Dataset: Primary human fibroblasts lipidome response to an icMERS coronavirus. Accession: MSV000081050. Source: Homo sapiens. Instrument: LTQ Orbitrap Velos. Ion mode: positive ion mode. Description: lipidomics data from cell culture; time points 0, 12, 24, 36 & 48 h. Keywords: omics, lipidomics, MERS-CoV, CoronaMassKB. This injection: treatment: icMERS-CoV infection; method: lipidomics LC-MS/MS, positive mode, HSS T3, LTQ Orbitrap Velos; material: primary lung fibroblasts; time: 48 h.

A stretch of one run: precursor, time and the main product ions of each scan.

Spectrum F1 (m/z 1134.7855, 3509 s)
VERY STRONG [50-100%]: 630.7452; 1116.9315
STRONG [15-50%]: 954.8777
MEDIUM [4-15%]: 612.8085; 648.7286; 792.8282; 972.9072
WEAK [0-4%]: 264.2458; 810.7191; 971.8134

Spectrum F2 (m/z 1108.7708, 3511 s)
VERY STRONG [50-100%]: 604.7246; 1090.9070
STRONG [15-50%]: 928.8405
MEDIUM [4-15%]: 264.2265; 622.7335; 766.8702; 946.7622
WEAK [0-4%]: 586.7579; 784.8219

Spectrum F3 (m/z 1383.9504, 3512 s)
VERY STRONG [50-100%]: 1020.8909; 1182.8398
STRONG [15-50%]: 730.2634; 774.7412; 808.8945; 1019.0055; 1172.1401; 1180.2229; 1234.8395
MEDIUM [4-15%]: 599.6402; 691.7035; 776.6898; 787.8126; 837.6354; 988.8922

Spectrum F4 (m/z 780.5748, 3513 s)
VERY STRONG [50-100%]: 387.2890; 388.2923; 389.2957
STRONG [15-50%]: 184.0732
MEDIUM [4-15%]: 294.3153; 295.3189; 392.2915; 393.2960; 394.2984; 639.5762
WEAK [0-4%]: 93.0695; 95.0855; 105.0695; 107.0855; 121.1009; 133.1006; 135.1171; 145.1012; 161.1313; 597.4775

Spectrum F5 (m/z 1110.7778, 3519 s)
VERY STRONG [50-100%]: 1092.8016
STRONG [15-50%]: 604.6648; 605.6606; 606.6929; 930.8673; 948.7985
MEDIUM [4-15%]: 264.2193; 623.7452; 768.7779; 929.8787; 1093.5104
WEAK [0-4%]: 265.2544; 448.4133; 586.7578; 587.8516; 624.7080; 767.8456; 785.8510; 929.0216

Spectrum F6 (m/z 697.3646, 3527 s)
VERY STRONG [50-100%]: 323.3587
STRONG [15-50%]: 305.3390; 340.0730; 680.4307
MEDIUM [4-15%]: 679.7751
WEAK [0-4%]: 678.9279

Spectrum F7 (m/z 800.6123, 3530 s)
VERY STRONG [50-100%]: 184.0140; 757.6418
MEDIUM [4-15%]: 414.3343; 658.7000; 659.6856; 677.7561; 740.5613; 756.8345
WEAK [0-4%]: 184.9014; 489.3208; 657.7056; 675.7147

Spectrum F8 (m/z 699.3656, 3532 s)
VERY STRONG [50-100%]: 323.3575; 324.3494; 682.4341
STRONG [15-50%]: 325.3546; 340.1329; 342.1218; 680.8231; 681.5345
MEDIUM [4-15%]: 306.3471; 341.1346
WEAK [0-4%]: 322.0840; 574.6901; 600.6755

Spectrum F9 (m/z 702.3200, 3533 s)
VERY STRONG [50-100%]: 339.2890
STRONG [15-50%]: 311.2581; 702.3203
MEDIUM [4-15%]: 266.2844; 313.2733; 364.2612
WEAK [0-4%]: 95.0852; 97.1009; 109.1006; 121.1010; 135.1170; 184.0730; 247.2426; 265.2520; 392.2923

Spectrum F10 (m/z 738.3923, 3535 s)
VERY STRONG [50-100%]: 378.2986; 614.6216; 695.6598
STRONG [15-50%]: 184.0611; 613.7225; 679.6703; 720.7460
MEDIUM [4-15%]: 185.0168; 186.0792; 361.3076; 400.3449; 441.3954; 459.3307; 482.4584; 575.5314; 591.5936; 592.7400; 597.8104; 663.5142; 665.4956; 681.3657; 703.6253
WEAK [0-4%]: 214.0954; 340.3704; 439.6760; 497.3544; 551.5786; 583.5847; 623.4669; 640.6144; 655.7646; 710.7064; 729.1234

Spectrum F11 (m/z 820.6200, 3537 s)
VERY STRONG [50-100%]: 184.0308
STRONG [15-50%]: 679.7103
MEDIUM [4-15%]: 184.8698; 635.7570; 760.6791; 761.7697
WEAK [0-4%]: 554.5065; 777.7289

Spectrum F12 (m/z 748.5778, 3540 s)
VERY STRONG [50-100%]: 607.6918
STRONG [15-50%]: 184.0653; 606.7711
MEDIUM [4-15%]: 605.7352
WEAK [0-4%]: 608.3260

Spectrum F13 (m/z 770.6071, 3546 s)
VERY STRONG [50-100%]: 184.0222; 629.6473; 726.6218
STRONG [15-50%]: 628.6913; 711.5712; 727.6070
MEDIUM [4-15%]: 587.5987; 646.6393; 725.7901
WEAK [0-4%]: 163.9400; 504.4451; 606.6887; 627.6937; 710.5923

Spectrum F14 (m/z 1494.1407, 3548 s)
VERY STRONG [50-100%]: 605.6313; 606.6972; 607.6530; 720.7648; 734.7129; 746.6708; 748.8074; 760.6741
STRONG [15-50%]: 719.7308; 732.6837; 747.6921; 774.8022; 775.7953
MEDIUM [4-15%]: 706.7513; 718.8002; 733.6274; 735.6750; 745.7517; 749.5777; 750.8173; 761.7808; 764.7141; 776.6948; 788.7972; 793.1879; 916.5815; 1353.4677; 1434.5038; 1435.2828
WEAK [0-4%]: 763.8349; 791.5883; 884.8611; 918.0929; 932.6268; 959.2112; 1476.5569

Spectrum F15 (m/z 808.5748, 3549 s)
VERY STRONG [50-100%]: 749.6303
STRONG [15-50%]: 625.6390
MEDIUM [4-15%]: 184.0195; 748.8249; 765.5461

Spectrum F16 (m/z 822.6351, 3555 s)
VERY STRONG [50-100%]: 184.0062; 681.6863; 763.6384
STRONG [15-50%]: 639.6178
MEDIUM [4-15%]: 184.9865
WEAK [0-4%]: 186.0840; 762.7679

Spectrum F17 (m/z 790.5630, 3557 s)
VERY STRONG [50-100%]: 184.0734
STRONG [15-50%]: 185.0769; 186.0776
MEDIUM [4-15%]: 167.9798; 262.2533; 264.2686; 441.2378; 506.2614
WEAK [0-4%]: 124.9998; 185.9902; 187.0814; 329.2422; 443.2527; 649.5151; 731.5010; 747.4897

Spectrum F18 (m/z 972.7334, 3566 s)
VERY STRONG [50-100%]: 630.7051; 954.8014
MEDIUM [4-15%]: 612.7079; 648.7217; 792.8285
WEAK [0-4%]: 264.2682

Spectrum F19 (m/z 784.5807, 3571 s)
VERY STRONG [50-100%]: 643.6729
STRONG [15-50%]: 184.0025; 724.6493; 725.6122
WEAK [0-4%]: 600.6272; 601.6074; 659.5811; 660.6837; 723.7447; 741.5630

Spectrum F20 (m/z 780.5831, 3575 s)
VERY STRONG [50-100%]: 387.2890; 388.2924; 389.2959
STRONG [15-50%]: 184.0733; 264.2684; 265.2717; 391.3203; 392.2916; 393.2956; 639.5714
MEDIUM [4-15%]: 93.0695; 95.0853; 119.0855; 121.1011; 146.9816; 250.2528; 251.2563; 294.3148; 295.3185; 390.2764; 394.2979; 597.4808
WEAK [0-4%]: 91.0538; 105.0697; 107.0853; 109.1007; 131.0853; 133.1013; 145.1009; 147.1166; 252.2692; 282.2789; 296.3220; 356.2956; 617.6000; 721.4846

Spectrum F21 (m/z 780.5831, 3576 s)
VERY STRONG [50-100%]: 392.3989; 393.3875; 639.6981
STRONG [15-50%]: 387.3498; 388.3698; 389.3766; 390.3644; 394.3713; 762.7083
MEDIUM [4-15%]: 264.2980; 265.3124; 391.4170; 599.7484; 600.7280; 721.6108; 761.7242
WEAK [0-4%]: 295.3420; 597.6882; 601.7409; 617.7863

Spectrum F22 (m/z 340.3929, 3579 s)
VERY STRONG [50-100%]: 282.2209; 322.3452; 323.3439; 325.1179
STRONG [15-50%]: 93.0291; 110.0850; 129.1695; 248.2681; 298.0721
MEDIUM [4-15%]: 81.0987; 111.1112; 124.0761; 140.9949; 182.1659; 208.0584; 211.1264

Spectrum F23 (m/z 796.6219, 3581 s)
VERY STRONG [50-100%]: 184.0298; 655.7016
STRONG [15-50%]: 737.6237
MEDIUM [4-15%]: 613.6022; 655.0425
WEAK [0-4%]: 185.0158; 778.7053

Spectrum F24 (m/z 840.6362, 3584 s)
VERY STRONG [50-100%]: 184.0458; 655.7129
STRONG [15-50%]: 185.0638; 781.7848
MEDIUM [4-15%]: 186.0667; 393.3362; 633.8679; 717.6464; 753.6427; 782.7924; 793.6291; 822.8255
WEAK [0-4%]: 208.0468; 528.3538; 742.8699; 763.7878; 781.0220

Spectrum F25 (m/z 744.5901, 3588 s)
VERY STRONG [50-100%]: 184.0318
STRONG [15-50%]: 603.6358; 684.6415
MEDIUM [4-15%]: 504.4406; 685.6272
WEAK [0-4%]: 480.4988; 683.6646

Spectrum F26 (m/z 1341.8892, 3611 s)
VERY STRONG [50-100%]: 633.9053; 1120.9270; 1138.2880
STRONG [15-50%]: 769.5111; 774.7994; 958.5535; 959.1729; 972.8076; 976.9600; 1120.0591; 1324.0334
MEDIUM [4-15%]: 366.2719; 445.1484; 538.5016; 570.7144; 616.8157; 634.8983; 714.3336; 758.1672; 768.3752; 791.0773; 796.7251; 803.9390; 809.9623; 814.0231; 854.7658; 902.9232; 973.8790; 1161.8201; 1180.1042; 1191.0365; 1193.8585
WEAK [0-4%]: 821.0037

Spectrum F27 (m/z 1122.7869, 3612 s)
VERY STRONG [50-100%]: 618.7190; 1104.8456
STRONG [15-50%]: 942.9137
MEDIUM [4-15%]: 264.2592; 614.8690; 615.7966; 616.8300; 634.7395; 635.7852; 636.6671; 780.8233; 960.8276
WEAK [0-4%]: 250.2535; 278.3339; 491.3372; 500.4866; 600.8023; 617.5844; 620.5489; 633.8244; 663.1670; 668.1418; 796.9088; 798.3333; 798.9695; 816.9082; 932.9324; 1051.9510

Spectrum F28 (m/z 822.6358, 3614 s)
VERY STRONG [50-100%]: 184.0196
STRONG [15-50%]: 681.7080; 763.6666
MEDIUM [4-15%]: 639.6437
WEAK [0-4%]: 185.0412; 762.9089

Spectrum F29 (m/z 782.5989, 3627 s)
VERY STRONG [50-100%]: 184.0734; 389.3052; 390.3085; 391.3115
STRONG [15-50%]: 146.9818; 393.2957; 599.4996; 723.4901
MEDIUM [4-15%]: 392.2921; 394.2982; 577.5175; 641.5887
WEAK [0-4%]: 95.0852; 121.1011; 135.1168; 294.3153; 295.3189

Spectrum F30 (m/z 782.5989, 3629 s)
VERY STRONG [50-100%]: 392.3721; 393.3445
STRONG [15-50%]: 389.3922; 390.3860; 391.3913; 394.3393; 641.7167; 723.6094; 764.7035
MEDIUM [4-15%]: 184.0112; 599.6004; 722.6771; 763.7059
WEAK [0-4%]: 295.3286; 640.8979

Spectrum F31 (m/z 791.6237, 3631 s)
VERY STRONG [50-100%]: 184.0732
STRONG [15-50%]: 185.0767; 186.0775
MEDIUM [4-15%]: 124.9996

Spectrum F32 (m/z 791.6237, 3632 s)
VERY STRONG [50-100%]: 183.9918
STRONG [15-50%]: 184.9810
MEDIUM [4-15%]: 185.9662

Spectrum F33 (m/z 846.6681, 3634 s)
VERY STRONG [50-100%]: 661.7347
STRONG [15-50%]: 684.7452; 787.6985; 788.7553
MEDIUM [4-15%]: 184.0713; 705.6954; 723.6912
WEAK [0-4%]: 399.3325; 464.4979; 660.8553; 786.8201; 803.6454

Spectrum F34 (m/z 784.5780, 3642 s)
VERY STRONG [50-100%]: 725.6436
STRONG [15-50%]: 601.6508
MEDIUM [4-15%]: 184.0004; 724.7769
WEAK [0-4%]: 393.3475; 394.3628; 579.7151; 643.6746

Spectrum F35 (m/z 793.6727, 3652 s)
VERY STRONG [50-100%]: 264.2685
STRONG [15-50%]: 265.2717
MEDIUM [4-15%]: 184.0735; 252.2689; 282.2792; 612.6080; 613.6108; 614.6228; 615.6273; 630.6187
WEAK [0-4%]: 253.2724; 283.2823; 600.6080; 631.6222; 793.6750

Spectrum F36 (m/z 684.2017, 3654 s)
VERY STRONG [50-100%]: 221.0842; 341.0174; 355.0698; 359.0282
STRONG [15-50%]: 149.0447; 225.0428; 239.0948; 281.0510; 285.0094; 299.0615; 400.9841; 429.0881
MEDIUM [4-15%]: 147.0655; 167.0552; 207.0323; 223.0636; 266.9987; 418.9951; 475.0027
WEAK [0-4%]: 295.1024; 324.9866; 342.9962; 415.0360; 489.0552

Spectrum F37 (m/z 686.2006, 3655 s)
VERY STRONG [50-100%]: 149.0446; 221.0840; 341.0170; 342.0175; 343.0152; 355.0698; 357.0672; 359.0281; 361.0255; 431.0867
STRONG [15-50%]: 222.0845; 223.0793; 225.0430; 227.0385; 239.0947; 281.0510; 285.0092; 287.0067; 299.0615; 356.0704; 360.0283; 402.9819; 429.0883; 430.0888
MEDIUM [4-15%]: 147.0653; 151.0413; 167.0554; 226.0425; 241.0914; 282.0518; 283.0481; 286.0113; 301.0588; 400.9860; 401.9840; 477.0007

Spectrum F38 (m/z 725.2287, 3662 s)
VERY STRONG [50-100%]: 601.6309
STRONG [15-50%]: 364.3228; 627.7599; 666.6060
MEDIUM [4-15%]: 361.3142; 365.2730; 578.6899; 579.7477; 600.6050; 669.3665; 706.7131; 707.7608
WEAK [0-4%]: 184.9980; 451.3140; 577.5618; 605.7288; 626.6082; 637.8904; 664.9977; 665.9513; 681.6363

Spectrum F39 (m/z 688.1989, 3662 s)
VERY STRONG [50-100%]: 149.0447; 343.0148; 357.0668; 361.0258
STRONG [15-50%]: 151.0410; 221.0841; 222.0843; 223.0799; 225.0430; 227.0388; 239.0950; 241.0913; 283.0474; 287.0060; 301.0583; 341.0174; 342.0183; 344.0152; 345.0143; 355.0695; 356.0700; 358.0673; 359.0323; 360.0284; 362.0257; 363.0229; 402.9830; 431.0875; 432.0857; 433.0843
MEDIUM [4-15%]: 147.0660; 150.0436; 226.0430; 281.0492; 285.0078; 404.9824

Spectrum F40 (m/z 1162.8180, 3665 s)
VERY STRONG [50-100%]: 999.8673; 1000.8340
STRONG [15-50%]: 658.8362; 998.9253; 1145.0708
MEDIUM [4-15%]: 266.7205; 359.1758; 367.1184; 395.3856; 516.4879; 617.5572; 632.9056; 633.6933; 635.6270; 761.7004; 810.8338; 811.8069; 852.8657; 876.7068; 908.7583; 934.6669; 957.6737; 958.7840; 961.1599; 982.7855; 1086.8893; 1091.3820; 1121.2384
WEAK [0-4%]: 264.1566; 616.7001; 795.8063; 808.5255
